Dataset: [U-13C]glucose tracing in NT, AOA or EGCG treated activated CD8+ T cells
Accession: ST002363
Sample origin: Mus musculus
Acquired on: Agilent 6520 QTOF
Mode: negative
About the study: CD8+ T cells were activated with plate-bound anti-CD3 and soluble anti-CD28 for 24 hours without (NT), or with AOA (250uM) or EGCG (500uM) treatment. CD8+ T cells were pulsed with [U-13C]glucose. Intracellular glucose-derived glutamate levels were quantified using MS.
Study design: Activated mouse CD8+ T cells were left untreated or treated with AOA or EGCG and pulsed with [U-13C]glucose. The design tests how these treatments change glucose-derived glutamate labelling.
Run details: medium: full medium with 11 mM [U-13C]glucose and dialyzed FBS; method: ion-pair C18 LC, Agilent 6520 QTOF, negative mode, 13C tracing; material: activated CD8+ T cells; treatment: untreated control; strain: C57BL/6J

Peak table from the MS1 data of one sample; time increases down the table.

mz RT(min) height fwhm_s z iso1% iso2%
449.010 1.57 1.8e3 7 - - -
230.998 1.57 1.8e3 11 - - -
260.996 1.57 1.6e3 5 - - -
429.008 1.57 1.6e3 13 - - -
489.009 1.57 1.6e3 10 - - -
242.994 1.57 1.6e3 4 - - -
238.999 1.57 1.4e3 1 - - -
249.147 1.57 1.2e3 1 - - -
221.000 1.57 1.2e3 4 - - -
323.008 1.58 3.1e3 4 - - -
278.993 1.58 2.1e3 9 - - -
381.003 1.58 2.0e3 16 - - -
415.012 1.58 1.9e3 8 - - -
425.005 1.58 1.6e3 13 - - -
447.015 1.58 1.5e3 4 - - -
271.007 1.58 1.4e3 8 - - -
343.001 1.58 2.9e3 12 - - -
367.006 1.58 2.1e3 3 - - -
234.995 1.58 1.7e3 12 - - -
303.002 1.58 1.6e3 3 - - -
547.018 1.58 1.3e3 9 - - -
143.070 1.58 1.3e3 2 - - -
471.010 1.59 1.6e3 9 - - -
262.999 1.59 1.6e3 2 - - -
277.143 1.59 1.5e3 2 - - -
280.998 1.59 2.4e3 12 - - -
511.015 1.59 1.3e3 12 - - -
305.010 1.59 2.1e3 5 - - -
441.003 1.59 1.8e3 8 - - -
255.011 1.59 1.6e3 9 - - -
317.002 1.60 1.7e3 1 - - -
242.998 1.60 1.4e3 8 - - -
265.002 1.60 2.2e3 1 - - -
197.037 1.60 1.8e3 2 - - -
387.018 1.61 3.5e3 2 - - -
411.005 1.61 1.8e3 8 - - -
197.041 1.61 1.8e3 3 - - -
447.007 1.61 1.4e3 4 - - -
241.008 1.61 3.5e3 6 - - -
230.995 1.61 1.6e3 2 - - -
213.001 1.61 2.1e3 6 - - -
114.991 1.61 1.9e3 12 - - -
224.998 1.61 1.5e3 9 - - -
465.008 1.61 1.4e3 2 - - -
271.136 1.62 2.5e3 2 1 26 -
246.998 1.62 2.1e3 6 - - -
263.002 1.62 1.5e3 3 - - -
431.184 1.62 3.4e3 2 1 30 -
421.155 1.62 3.3e3 2 - - -
264.996 1.62 2.6e3 5 - - -
205.013 1.62 1.2e3 2 - - -
223.018 1.63 2.5e3 1 - - -
423.151 1.63 1.2e3 1 - - -
289.005 1.63 2.1e3 2 - - -
271.225 1.63 1.5e3 2 - - -
193.085 1.63 1.3e3 1 - - -
249.976 1.64 1.5e3 3 - - -
238.999 1.64 1.3e3 3 - - -
141.012 1.64 1.2e3 3 - - -
242.993 1.64 1.8e3 3 - - -
150.998 1.64 1.6e3 6 - - -
271.009 1.64 1.3e3 4 - - -
293.175 1.64 3.2e3 1 - - -
185.081 1.64 2.7e3 1 - - -
198.996 1.65 1.6e3 3 - - -
353.008 1.65 1.5e3 1 - - -
149.004 1.65 1.2e3 4 - - -
299.003 1.66 1.7e3 2 - - -
254.029 1.67 2.2e3 1 - - -
413.003 1.67 1.6e3 4 - - -
269.001 1.68 3.7e3 2 - - -
401.008 1.68 3.0e3 13 1 16 -
473.004 1.68 2.8e3 5 - - -
207.001 1.68 2.6e3 7 - - -
395.002 1.68 2.5e3 12 - - -
433.009 1.68 2.4e3 8 - - -
228.997 1.68 1.8e3 15 - - -
501.009 1.68 1.7e3 2 - - -
503.009 1.68 1.6e3 14 - - -
499.007 1.68 1.6e3 2 - - -
479.014 1.68 1.5e3 13 - - -
261.001 1.68 1.5e3 3 - - -
555.009 1.68 1.3e3 3 - - -
517.013 1.68 1.2e3 5 - - -
230.992 1.68 4.7e3 1 - - -
307.001 1.68 4.6e3 2 - - -
274.995 1.68 4.5e3 1 - - -
630.969 1.68 4.5e3 1 - - -
192.991 1.68 4.5e3 1 - - -
289.005 1.68 4.4e3 2 - - -
405.012 1.68 4.3e3 2 1 14 -
287.003 1.68 4.2e3 2 - - -
376.996 1.68 4.2e3 1 - - -
319.002 1.68 4.1e3 2 1 17 104
301.003 1.68 4.0e3 2 1 14 76
337.006 1.68 4.0e3 2 - - -
353.004 1.68 3.8e3 1 - - -
408.999 1.68 3.7e3 1 - - -
357.001 1.68 3.4e3 12 - - -
455.010 1.68 3.4e3 13 1 12 -
